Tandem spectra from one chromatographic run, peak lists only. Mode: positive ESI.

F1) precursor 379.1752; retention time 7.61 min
intense, >40%: [379.1740]
moderate, 10-40%: [105.0699; 119.0855; 145.1015; 161.0968; 199.1124; 213.1280; 229.1229; 241.1225; 255.1385; 259.1318; 269.1172; 273.1491; 283.1323; 287.1278; 297.1475; 301.1430; 315.1585; 319.1542; 329.1388; 333.1699; 361.1652]

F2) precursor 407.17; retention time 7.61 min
intense, >40%: [407.1683]
moderate, 10-40%: [329.1388; 375.1411; 389.1983]
faint, <10%: [119.0858; 227.1075; 241.1234; 255.1391; 269.1167; 269.1531; 283.1324; 287.1278; 297.1118; 301.1430; 315.1247; 315.1566; 329.1757; 343.1544; 343.1913; 347.1490; 371.1852; 389.1564]

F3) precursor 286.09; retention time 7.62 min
intense, >40%: [194.0497; 250.1123]
moderate, 10-40%: [182.0494]
faint, <10%: [231.0698; 248.0965]

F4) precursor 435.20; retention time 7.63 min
intense, >40%: [81.0701; 93.0700; 105.0701; 107.0856; 109.0649; 133.1014; 145.1017; 161.0962; 188.0011; 269.1169; 269.1528; 297.1478; 311.1646; 325.1441; 329.1370; 339.1592; 357.1711; 385.1646; 399.1789; 403.1368; 403.1768; 417.1916]

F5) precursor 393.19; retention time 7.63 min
intense, >40%: [255.1385; 297.1479; 301.1433; 315.1587; 333.1702; 357.1691; 361.1263; 375.1806; 393.1909]
moderate, 10-40%: [107.0854; 145.1012; 157.1013; 195.1169; 213.1272; 255.1022; 273.1137; 273.1442; 283.1326; 315.1226; 333.1331; 343.1550; 361.1628]

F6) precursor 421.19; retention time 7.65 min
intense, >40%: [421.1843]
moderate, 10-40%: [107.0855; 171.1167; 269.1171; 283.1326; 297.1479; 343.1548; 361.1668; 389.1603; 403.1666]
faint, <10%: [109.0649; 119.0854; 145.1010; 173.0963; 241.1231; 255.1378; 269.1545; 325.1434; 371.1496; 375.1790; 385.1647; 403.2135]

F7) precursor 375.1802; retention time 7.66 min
intense, >40%: [375.1793]
moderate, 10-40%: [119.0853; 145.1019; 161.0962; 169.1016; 171.1170; 173.0967; 195.1172; 229.1226; 241.1223; 269.1546; 297.1479; 311.1639; 315.1588; 329.1751; 343.1184; 343.1567; 357.1703; 357.2070]
faint, <10%: [83.0494; 105.0700; 133.1015]

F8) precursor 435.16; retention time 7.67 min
intense, >40%: [435.1545]
moderate, 10-40%: [107.0855; 417.1909]
faint, <10%: [95.0491; 109.0650; 119.0856; 123.0805; 147.0805; 157.1013; 161.0962; 265.1217; 283.1339; 297.1478; 311.1646; 339.1606; 343.1552; 357.1704; 371.1852; 385.1641; 399.1802; 403.1364; 403.1796]

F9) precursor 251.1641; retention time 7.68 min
intense, >40%: [177.0912]
moderate, 10-40%: [107.0856; 121.1012; 135.0806; 145.1013; 149.0963; 173.0963; 187.1483; 191.1068; 191.1431; 205.1590; 233.1539; 251.1643]
faint, <10%: [95.0857; 109.0649; 109.1013; 131.0857; 133.1013; 137.0962; 159.0805; 173.1326; 215.1435]

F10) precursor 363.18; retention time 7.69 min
intense, >40%: [345.1704; 363.1803]
moderate, 10-40%: [119.0855; 159.1172; 173.0964; 183.1162; 197.1329; 225.1278; 229.1224; 243.1384; 257.1172; 257.1538; 271.1332; 271.1677; 285.1481; 299.1639; 303.1227; 303.1590; 313.1429; 317.1747; 327.1593; 331.1541]

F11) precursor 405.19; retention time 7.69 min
intense, >40%: [405.1912]
moderate, 10-40%: [107.0857; 133.1013; 147.0806; 157.1016; 173.0964; 183.1172; 225.1275; 229.1229; 267.1379; 281.1536; 285.1478; 299.1289; 299.1638; 313.1430; 327.1598; 341.1744; 345.1701; 355.1544; 373.1280; 373.1700; 387.1782]

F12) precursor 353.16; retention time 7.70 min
intense, >40%: [353.1580]
moderate, 10-40%: [215.1068; 275.1274]
faint, <10%: [107.0856; 119.0853; 145.1013; 159.0811; 159.1171; 173.0961; 187.1117; 201.0908; 201.1274; 219.1014; 229.1220; 233.1171; 247.1322; 261.1118; 293.1383; 303.1579; 317.1749; 321.1320; 335.1853]

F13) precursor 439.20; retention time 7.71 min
intense, >40%: [301.1430; 389.1604; 439.2044]
moderate, 10-40%: [81.0701; 107.0856; 109.0650; 119.0857; 123.0808; 173.0962; 187.1118; 227.1069; 241.1223; 269.1168; 273.1124; 283.1319; 315.1223; 329.1388; 343.1538; 347.1505; 361.1656; 407.1705; 421.1851]

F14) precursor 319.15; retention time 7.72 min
intense, >40%: [319.1527]
moderate, 10-40%: [107.0854; 119.0859; 145.1016; 157.1013; 171.1167; 173.0961; 185.1323; 199.1118; 203.1064; 213.1275; 217.1224; 231.1384; 241.1218; 255.1384; 259.1313; 259.1690; 273.1526; 273.1829; 301.1431; 301.1794]
faint, <10%: [283.1689]

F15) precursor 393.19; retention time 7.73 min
intense, >40%: [393.1910]
moderate, 10-40%: [95.0855; 109.0644; 119.0859; 145.1014; 157.1017; 161.0966; 173.0957; 187.1121; 227.1082; 241.1239; 255.1382; 269.1528; 297.1480; 301.1431; 315.1593; 329.1755; 333.1335; 343.1549; 361.1236; 361.1686; 375.1824]

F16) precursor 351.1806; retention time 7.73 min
intense, >40%: [171.1165; 273.1486; 291.1594; 315.1585; 333.1692; 351.1799]
moderate, 10-40%: [109.0648; 157.1013; 159.1169; 185.1332; 189.0909; 203.1066; 213.1279; 231.1015; 231.1378; 245.1174; 245.1542; 259.1317; 273.1129; 287.1645; 305.1744; 319.1550]

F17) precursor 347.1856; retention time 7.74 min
intense, >40%: [195.1017; 329.1749; 347.1851]
moderate, 10-40%: [107.0856; 133.1010; 135.0805; 149.0960; 183.1167; 185.1329; 213.1275; 227.1067; 241.1228; 269.1176; 269.1537; 283.1689; 287.1284; 287.1642; 301.1431; 301.1795; 311.1630; 315.1597; 329.1376]

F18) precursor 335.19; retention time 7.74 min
intense, >40%: [105.0701; 107.0856; 109.0650; 119.0856; 121.0649; 133.1010; 157.1012; 159.1173; 171.1172; 187.1117; 201.1279; 215.1068; 215.1431; 229.1225; 257.1176; 257.1533; 271.1695; 275.1279; 289.1795; 299.1642; 303.1589; 317.1747]

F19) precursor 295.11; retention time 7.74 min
intense, >40%: [107.0855; 119.0858; 133.1015; 147.0809; 147.1171; 161.0963; 165.0912; 171.1167; 175.0756; 175.1120; 189.0910; 189.1283; 203.1067; 217.1224; 221.1157; 231.1376; 235.0957; 235.1325; 245.1163; 249.1482; 263.1279; 277.1438]

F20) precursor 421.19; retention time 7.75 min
intense, >40%: [421.1842]
moderate, 10-40%: [255.1389; 297.1478; 325.1438; 343.1542; 389.1593; 403.1686]
faint, <10%: [119.0857; 123.0806; 173.0961; 183.1162; 227.1069; 241.1220; 269.1170; 269.1543; 283.1324; 301.1428; 311.1266; 315.1583; 329.1389; 361.1640; 385.1652]

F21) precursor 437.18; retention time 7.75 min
intense, >40%: [437.1815]
moderate, 10-40%: [405.1485; 419.2133]
faint, <10%: [107.0861; 109.0651; 119.0860; 135.0810; 173.0969; 211.1128; 215.1076; 239.1078; 285.1133; 285.1494; 299.1293; 313.1435; 317.1410; 327.1236; 327.1604; 341.1779; 345.1349; 359.1495; 359.1871]

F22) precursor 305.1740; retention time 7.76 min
intense, >40%: [305.1740]
moderate, 10-40%: [163.0757; 199.1122; 205.1228; 227.1429; 231.1019; 245.1164; 245.1537; 259.1417; 259.1695; 287.1641]
faint, <10%: [119.0858; 135.0804; 147.0804; 157.1015; 161.0966; 171.1167; 173.1331; 189.0915; 203.1065; 227.1069; 269.1538]

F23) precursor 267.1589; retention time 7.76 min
intense, >40%: [165.0913; 189.1277; 207.1380; 235.1330; 267.1589]
moderate, 10-40%: [97.0649; 105.0701; 119.0858; 121.1012; 133.1012; 147.0806; 147.1171; 151.0755; 161.0962; 175.0755; 175.1125; 189.0915; 193.0860; 193.1222; 207.1020; 217.1226; 249.1478]

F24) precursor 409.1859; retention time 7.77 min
intense, >40%: [409.1869]
moderate, 10-40%: [109.0648; 123.0807; 171.1175; 173.0967; 201.0915; 203.1066; 211.1127; 229.1235; 243.1391; 253.1226; 257.1176; 271.1327; 285.1492; 299.1277; 303.1593; 313.1431; 317.1388; 331.1544; 359.1491; 377.1607; 391.1746]

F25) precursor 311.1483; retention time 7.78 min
intense, >40%: [205.0862]
moderate, 10-40%: [159.0808; 163.0755; 173.0964; 177.0912; 179.1069; 191.1067; 209.1175; 219.1019; 247.0965; 251.1277; 279.1225]
faint, <10%: [91.0543; 115.0392; 131.0857; 133.1013; 149.0963; 175.1120; 187.0755; 201.0911; 233.1175; 311.1444]

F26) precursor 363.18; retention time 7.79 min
intense, >40%: [285.1483; 345.1704; 363.1800]
moderate, 10-40%: [143.0704; 157.1017; 161.0963; 197.1332; 201.0908; 215.1072; 225.1275; 229.0870; 243.1382; 257.1170; 257.1543; 267.1382; 271.1694; 299.1643; 303.1227; 303.1591; 317.1755; 327.1596; 331.1562]

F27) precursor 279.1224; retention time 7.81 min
intense, >40%: [205.0862; 219.1015]
moderate, 10-40%: [119.0855; 131.0855; 133.1013; 135.0806; 159.0808; 163.0755; 173.0966; 173.1324; 177.0910; 187.0752; 191.1072; 201.0914; 201.1276; 209.1173; 219.1361; 233.1536; 247.0957; 251.1275; 261.1482; 279.1217]

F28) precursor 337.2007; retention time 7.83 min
intense, >40%: [235.1330; 337.2009]
moderate, 10-40%: [97.0285; 151.0756; 189.1275; 207.1382]
faint, <10%: [123.0804; 129.0547; 161.0963; 171.1170; 175.1118; 189.0910; 217.0869; 217.1225; 231.1383; 245.1165; 259.1332; 277.1433; 305.1376; 305.1744; 319.1537; 319.1901]

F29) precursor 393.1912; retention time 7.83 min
intense, >40%: [315.1587; 343.1543; 361.1651; 375.1804; 393.1914]
moderate, 10-40%: [107.0855; 157.1012; 171.1170; 173.0967; 213.1279; 241.1236; 255.1389; 273.1489; 283.1686; 287.1636; 297.1481; 315.1215; 329.1753; 333.1700; 347.1861; 357.1703; 361.1298]

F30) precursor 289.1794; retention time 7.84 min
intense, >40%: [109.0649; 151.0755]
moderate, 10-40%: [95.0492; 109.1013; 175.0756; 213.1276; 289.1797]
faint, <10%: [93.0700; 107.0857; 147.0806; 149.0964; 171.1169; 185.1325; 187.1116; 215.1073; 229.1223; 229.1586; 231.1381; 233.1168; 243.1376; 243.1745; 271.1694]

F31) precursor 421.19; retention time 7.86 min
intense, >40%: [421.1842]
moderate, 10-40%: [107.0859; 133.1015; 161.0964; 255.1389; 283.1324; 297.1482; 301.1435; 325.1434; 329.1744; 343.1543; 361.1648; 389.1644; 389.2036; 403.1727]
faint, <10%: [135.0806; 157.1017; 225.1275; 227.1068; 241.1225; 269.1172; 329.1380]

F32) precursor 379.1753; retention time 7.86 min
intense, >40%: [379.1743]
moderate, 10-40%: [133.1015; 159.1171; 199.1118; 203.1072; 213.1279; 217.1222; 227.1074; 241.1225; 255.1386; 259.1333; 269.1172; 273.1485; 283.1328; 287.1277; 301.1432; 315.1590; 319.1535; 329.1381; 333.1698; 347.1518; 361.1643]

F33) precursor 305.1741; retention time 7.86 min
intense, >40%: [245.1538; 259.1692; 287.1639; 305.1739]
moderate, 10-40%: [107.0856; 119.0854; 121.1015; 133.1011; 145.1013; 151.0757; 157.1013; 159.1170; 171.1166; 185.0965; 185.1326; 199.1123; 203.1071; 203.1428; 227.1078; 227.1432; 231.1008; 245.1167]

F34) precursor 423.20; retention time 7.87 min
intense, >40%: [119.0857; 169.1028; 173.0961; 199.1126; 241.1232; 243.1382; 257.1177; 267.1380; 271.1330; 285.1122; 285.1483; 299.1639; 303.1234; 313.1435; 327.1588; 331.1545; 345.1331; 345.1706; 359.1855; 373.1646; 391.1304; 405.1915]

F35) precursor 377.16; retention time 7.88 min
intense, >40%: [377.1575]
moderate, 10-40%: [119.0858; 157.1015; 257.1536; 271.1327; 299.1633; 317.1386; 345.1708; 359.1854]
faint, <10%: [107.0857; 171.1166; 211.1120; 215.1073; 229.1232; 239.1080; 243.1379; 271.1673; 281.1530; 285.1478; 313.1801; 341.1748; 345.1321]

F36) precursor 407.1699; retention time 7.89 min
intense, >40%: [133.1016; 145.1015; 171.1173; 187.1117; 225.1281; 229.1228; 243.1385; 253.1234; 257.1173; 271.1330; 285.1118; 285.1483; 289.1405; 299.1273; 303.1592; 313.1428; 317.1384; 331.1541; 349.1656; 359.1464; 377.1602; 391.1758]

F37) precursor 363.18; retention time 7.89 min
intense, >40%: [363.1800]
moderate, 10-40%: [93.0700; 133.1014; 159.1170; 173.0964; 183.1167; 197.1328; 211.1122; 225.1279; 229.1220; 243.1381; 257.1535; 271.1350; 271.1691; 285.1485; 299.1641; 303.1591; 313.1429; 317.1749; 327.1589; 331.1545; 345.1702]

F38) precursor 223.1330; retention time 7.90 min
intense, >40%: [107.0856; 125.0962; 223.1329]
moderate, 10-40%: [83.0857; 85.0286; 139.0755; 139.1119; 159.1169; 163.1119; 165.0912; 177.1273; 181.1225; 205.1226]
faint, <10%: [83.0493; 95.0856; 121.1014; 135.1169; 145.1013; 149.0235; 149.0964; 163.0756; 191.1071]

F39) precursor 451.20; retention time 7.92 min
intense, >40%: [451.2057]
moderate, 10-40%: [107.0855; 109.0649; 173.0965; 253.1224; 257.1179; 313.1430; 341.1396; 355.1548; 401.1583; 419.1689; 447.3481]
faint, <10%: [95.0492; 109.1014; 123.0809; 145.1012; 175.0749; 271.1329; 299.1281; 341.1762; 359.1499; 433.2263]

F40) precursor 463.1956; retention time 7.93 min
intense, >40%: [463.2000]
moderate, 10-40%: [119.0857; 121.1014; 145.1010; 431.1672]
faint, <10%: [81.0702; 95.0494; 95.0852; 107.0857; 109.0647; 114.0915; 123.0807; 133.1009; 135.0804; 149.0962; 167.0704; 185.0961; 311.1283; 325.1439; 385.1638; 445.2241; 447.3479]

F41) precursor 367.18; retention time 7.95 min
intense, >40%: [107.0856; 119.0857; 145.1011; 159.0807; 187.1116; 201.0916; 201.1264; 211.1118; 215.1074; 229.1226; 233.1168; 243.1016; 243.1383; 247.1335; 257.1178; 261.1125; 271.1330; 275.1282; 289.1432; 307.1536; 335.1492; 349.1643]

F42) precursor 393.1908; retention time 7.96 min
intense, >40%: [95.0488; 161.0960; 171.1165; 173.0954; 185.0953; 211.1105; 227.1067; 227.1420; 255.1388; 269.1510; 273.1463; 283.1302; 287.1264; 287.1623; 297.1464; 301.1406; 315.1559; 333.1667; 343.1517; 361.1631; 375.1765; 393.1860]

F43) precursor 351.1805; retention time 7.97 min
intense, >40%: [157.1013; 231.1015; 235.1328; 245.1538; 255.1385; 259.0958; 273.1485; 287.1640; 291.1220; 319.1541; 333.1694; 351.1797]
moderate, 10-40%: [133.1013; 185.1320; 217.1221; 231.1378; 245.1172; 259.1333; 291.1591; 301.1426; 305.1749; 315.1583]

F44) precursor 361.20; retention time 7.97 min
intense, >40%: [361.2012]
moderate, 10-40%: [93.0700; 107.0856; 109.0650; 119.0856; 145.1016; 199.1123; 213.1278; 223.1127; 237.1275; 241.1224; 255.1376; 269.1537; 283.1329; 283.1693; 297.1479; 297.1843; 301.1437; 315.1591; 329.1402; 343.1570; 343.1853]

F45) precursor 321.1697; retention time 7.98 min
intense, >40%: [303.1583; 321.1687]
moderate, 10-40%: [107.0856; 119.0858; 133.1014; 145.1010; 157.1014; 159.1170; 173.0964; 173.1322; 187.1116; 201.0920; 201.1274; 215.1071; 229.1233; 243.1376; 257.1536; 261.1119; 261.1478; 275.1639; 285.1486; 289.1435]

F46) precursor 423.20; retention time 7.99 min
intense, >40%: [93.0699; 133.1015; 143.0855; 159.0807; 159.1171; 173.0964; 211.1122; 229.1223; 253.1221; 257.1178; 267.1377; 271.1320; 285.1117; 285.1482; 313.1428; 317.1388; 327.1597; 331.1539; 345.1702; 373.1656; 391.1345; 405.1925]

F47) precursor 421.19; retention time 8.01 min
intense, >40%: [421.1841]
moderate, 10-40%: [241.1227; 343.1543; 389.1558; 403.1663]
faint, <10%: [107.0856; 121.1013; 133.1014; 145.1011; 157.1015; 159.0809; 255.1379; 269.1179; 269.1542; 283.1326; 311.1270; 315.1593; 325.1435; 329.1395; 371.1494; 389.1989; 403.2220]

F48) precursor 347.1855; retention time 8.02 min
intense, >40%: [193.0861; 347.1851]
moderate, 10-40%: [107.0855; 119.0857; 145.1013; 151.0755; 157.1016; 171.1168; 185.1322; 199.1125; 227.1064; 241.1233; 269.1200; 269.1534; 283.1690; 287.1334; 287.1597; 301.1797; 311.1640; 315.1234; 329.1377; 329.1749]

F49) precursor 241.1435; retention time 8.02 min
intense, >40%: [121.1012; 125.0962; 135.1169; 163.1118; 205.1225; 241.1431]
moderate, 10-40%: [93.0700; 95.0855; 107.0856; 119.0858; 123.0804; 145.1013; 153.1274; 159.1171; 165.0909; 167.0705; 177.1276; 181.1224; 195.1379; 223.1329]
faint, <10%: [121.0649; 133.1015]

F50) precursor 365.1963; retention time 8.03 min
intense, >40%: [273.1848; 301.1787; 347.1858]
moderate, 10-40%: [81.0700; 125.0598; 139.0754; 147.1170; 157.1012; 171.1171; 199.1116; 203.1066; 217.1230; 245.1172; 255.1745; 273.1131; 283.1690; 287.1279; 287.1637; 291.1946; 319.1902; 329.1747; 365.1963]

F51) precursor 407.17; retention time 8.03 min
intense, >40%: [407.1677]
moderate, 10-40%: [269.1171; 287.1271; 329.1376; 329.1749; 389.2000]
faint, <10%: [199.1115; 205.0847; 225.1275; 227.1067; 241.1223; 255.1005; 255.1381; 297.1117; 297.1484; 301.1431; 315.1227; 315.1594; 357.1693; 371.1837; 375.1396; 375.1820]

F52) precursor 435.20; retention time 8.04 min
intense, >40%: [95.0857; 105.0700; 107.0857; 119.0857; 121.0650; 121.1016; 143.0856; 171.1168; 187.1119; 209.1327; 225.1278; 241.1227; 255.1376; 279.1377; 297.1471; 311.1638; 357.1698; 375.1818; 385.1660; 403.1319; 403.1802; 417.1923]

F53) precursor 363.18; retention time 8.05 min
intense, >40%: [345.1704; 363.1798]
moderate, 10-40%: [109.0650; 119.0853; 145.1016; 171.1168; 187.1122; 199.1122; 215.1071; 225.1283; 229.1227; 243.1024; 243.1383; 257.1539; 271.1318; 271.1686; 285.1482; 299.1640; 303.1592; 317.1750; 327.1588; 331.1545]

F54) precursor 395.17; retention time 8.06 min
intense, >40%: [395.1690]
moderate, 10-40%: [107.0857; 109.0655; 161.0964; 171.1169; 177.0905; 187.1123; 197.0957; 215.1080; 225.0921; 229.1227; 243.1015; 257.1182; 271.1337; 285.1124; 285.1490; 303.1222; 317.1388; 317.1757; 345.1712; 363.1440; 377.1976]

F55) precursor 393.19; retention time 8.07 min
intense, >40%: [315.1585; 375.1801; 393.1913]
moderate, 10-40%: [119.0856; 143.0858; 159.1171; 171.1163; 199.1119; 227.1081; 227.1443; 241.1229; 255.1383; 269.1533; 273.1479; 283.1324; 297.1486; 301.1071; 301.1439; 319.1534; 333.1329; 343.1548; 361.1665]

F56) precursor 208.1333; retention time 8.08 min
intense, >40%: [84.9599; 143.9970; 208.1325]
moderate, 10-40%: [102.9703; 120.9809; 125.9863]
faint, <10%: [134.0960; 138.9910; 149.0590; 162.0075; 165.0775; 166.1226; 167.0119]

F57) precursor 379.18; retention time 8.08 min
intense, >40%: [379.1744]
moderate, 10-40%: [107.0858; 145.1013; 157.1018; 171.1170; 199.1121; 213.1278; 227.1074; 241.1222; 259.1324; 269.1174; 283.1337; 287.1280; 301.1436; 301.1793; 315.1589; 319.1544; 329.1380; 333.1700; 347.1505; 361.1625; 361.2041]

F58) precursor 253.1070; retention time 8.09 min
intense, >40%: [151.0756; 179.0704; 193.0861; 225.1124]
moderate, 10-40%: [105.0700; 107.0856; 119.0857; 123.0804; 133.0651; 133.1013; 135.0807; 147.0806; 147.1167; 149.0964; 161.0598; 165.0911; 175.1120; 179.1065; 193.1223; 221.0808; 221.1164; 235.1328]

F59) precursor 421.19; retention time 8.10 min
intense, >40%: [421.1913]
moderate, 10-40%: [107.0858; 269.1179; 371.1501; 389.1613]
faint, <10%: [83.0494; 109.0651; 121.1012; 147.0809; 157.1016; 159.1172; 215.1069; 241.1233; 265.1218; 283.1328; 297.1472; 329.1383; 343.1544; 343.1908; 347.1486; 385.2025; 403.2130]

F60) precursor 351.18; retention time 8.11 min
intense, >40%: [259.1685; 273.1483; 287.2005; 333.2059; 351.1803]
moderate, 10-40%: [107.0853; 133.1010; 145.1015; 157.1015; 159.1171; 171.1172; 213.1279; 217.1224; 231.1378; 245.1535; 255.1384; 259.1341; 287.1641; 315.1895; 319.1175; 319.1552; 333.1693]

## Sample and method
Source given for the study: environmental samples
Instrument: Q Exactive
Preparation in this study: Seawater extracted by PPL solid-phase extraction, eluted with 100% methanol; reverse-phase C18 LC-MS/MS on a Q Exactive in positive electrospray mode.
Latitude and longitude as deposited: 34.85 N, 121.53 W
Method: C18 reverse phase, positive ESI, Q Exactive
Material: seawater dissolved organic matter
Extract: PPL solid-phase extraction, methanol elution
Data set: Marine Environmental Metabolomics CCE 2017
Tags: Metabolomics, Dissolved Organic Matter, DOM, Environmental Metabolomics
